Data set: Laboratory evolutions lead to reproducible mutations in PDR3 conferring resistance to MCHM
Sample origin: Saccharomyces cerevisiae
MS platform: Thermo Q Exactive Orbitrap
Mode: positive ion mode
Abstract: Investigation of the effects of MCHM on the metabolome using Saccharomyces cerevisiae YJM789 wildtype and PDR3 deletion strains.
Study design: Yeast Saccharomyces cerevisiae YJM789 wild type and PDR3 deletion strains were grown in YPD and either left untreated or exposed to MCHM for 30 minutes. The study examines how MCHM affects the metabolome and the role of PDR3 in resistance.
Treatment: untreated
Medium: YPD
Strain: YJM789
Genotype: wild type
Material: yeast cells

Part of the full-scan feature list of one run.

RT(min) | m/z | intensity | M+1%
2.70 | 279.666 | 1.4e6 | 22
2.70 | 432.245 | 1.4e6 | -
2.70 | 324.172 | 1.2e6 | -
2.70 | 237.619 | 1.1e6 | -
2.70 | 644.337 | 1.1e6 | -
2.70 | 232.603 | 1.1e6 | -
2.70 | 194.632 | 1.0e6 | -
2.70 | 134.574 | 7.8e5 | -
2.70 | 584.341 | 7.0e5 | -
2.70 | 114.563 | 5.8e5 | -
2.70 | 444.220 | 5.3e5 | -
2.70 | 406.225 | 4.5e5 | -
2.70 | 198.088 | 4.2e5 | -
2.70 | 664.829 | 4.0e5 | -
2.70 | 230.630 | 3.5e5 | -
2.70 | 194.619 | 3.2e5 | -
2.70 | 335.188 | 2.7e5 | -
2.71 | 313.175 | 2.5e6 | 33
2.71 | 601.790 | 1.4e6 | 60
2.71 | 554.305 | 1.0e6 | -
2.71 | 308.669 | 9.9e5 | -
2.71 | 107.554 | 6.4e5 | -
2.71 | 188.176 | 5.8e5 | -
2.71 | 625.342 | 5.2e5 | -
2.71 | 143.118 | 4.3e5 | -
2.71 | 181.114 | 2.3e5 | -
2.71 | 187.108 | 2.3e5 | -
2.73 | 597.336 | 1.8e6 | 27
2.73 | 342.177 | 1.5e6 | -
2.73 | 263.653 | 1.4e6 | -
2.73 | 324.154 | 1.4e6 | -
2.73 | 202.629 | 1.1e6 | -
2.73 | 419.213 | 1.0e6 | -
2.73 | 350.685 | 1.0e6 | -
2.73 | 223.142 | 7.3e5 | -
2.73 | 245.648 | 6.0e5 | -
2.73 | 338.176 | 6.0e5 | -
2.73 | 526.299 | 4.9e5 | -
2.73 | 259.140 | 4.5e5 | -
2.73 | 195.111 | 4.2e5 | -
2.73 | 420.733 | 4.1e5 | -
2.73 | 185.614 | 4.0e5 | -
2.73 | 158.105 | 3.8e5 | -
2.73 | 245.169 | 3.4e5 | -
2.73 | 265.140 | 3.4e5 | -
2.73 | 324.682 | 3.2e5 | -
2.73 | 361.209 | 2.3e5 | -
2.73 | 471.293 | 2.1e5 | -
2.74 | 446.736 | 2.6e6 | 47
2.74 | 151.097 | 2.0e6 | 15
2.74 | 400.231 | 1.5e6 | -
2.74 | 193.624 | 1.2e6 | -
2.74 | 322.181 | 1.1e6 | -
2.74 | 238.640 | 9.2e5 | 20
2.74 | 690.345 | 9.1e5 | 52
2.74 | 220.113 | 8.6e5 | 31
2.74 | 181.108 | 7.2e5 | -
2.74 | 196.095 | 6.7e5 | -
2.74 | 216.135 | 6.2e5 | -
2.74 | 440.238 | 6.1e5 | -
2.74 | 198.106 | 5.9e5 | -
2.74 | 245.137 | 5.6e5 | -
2.74 | 393.691 | 4.7e5 | -
2.74 | 202.624 | 3.7e5 | -
2.74 | 234.947 | 2.0e5 | -
2.75 | 290.146 | 2.3e6 | 12
2.75 | 107.555 | 2.0e6 | -
2.75 | 123.582 | 1.8e6 | -
2.75 | 301.187 | 1.5e6 | -
2.75 | 128.068 | 1.3e6 | -
2.75 | 129.066 | 1.0e6 | -
2.75 | 288.653 | 9.7e5 | -
2.75 | 229.130 | 9.4e5 | -
2.75 | 236.150 | 8.9e5 | -
2.75 | 308.177 | 8.1e5 | -
2.75 | 340.180 | 7.2e5 | -
2.75 | 231.140 | 5.6e5 | -
2.75 | 431.215 | 4.9e5 | -
2.75 | 214.096 | 4.6e5 | -
2.75 | 267.150 | 4.4e5 | -
2.75 | 222.117 | 4.0e5 | -
2.75 | 224.642 | 3.8e5 | -
2.75 | 235.080 | 3.6e5 | -
2.75 | 259.153 | 3.6e5 | -
2.75 | 306.137 | 2.7e5 | -
2.75 | 185.098 | 2.5e5 | -
2.75 | 111.522 | 1.8e5 | -
2.77 | 195.621 | 2.4e6 | -
2.77 | 221.625 | 1.4e6 | -
2.77 | 131.574 | 1.3e6 | -
2.77 | 414.222 | 1.2e6 | -
2.77 | 193.611 | 1.2e6 | -
2.77 | 400.219 | 1.2e6 | -
2.77 | 270.120 | 1.1e6 | -
2.77 | 257.143 | 8.5e5 | -
2.77 | 252.145 | 8.2e5 | -
2.77 | 634.320 | 7.2e5 | -
2.77 | 229.143 | 7.0e5 | -
2.77 | 272.658 | 6.9e5 | -
2.77 | 260.142 | 5.2e5 | -
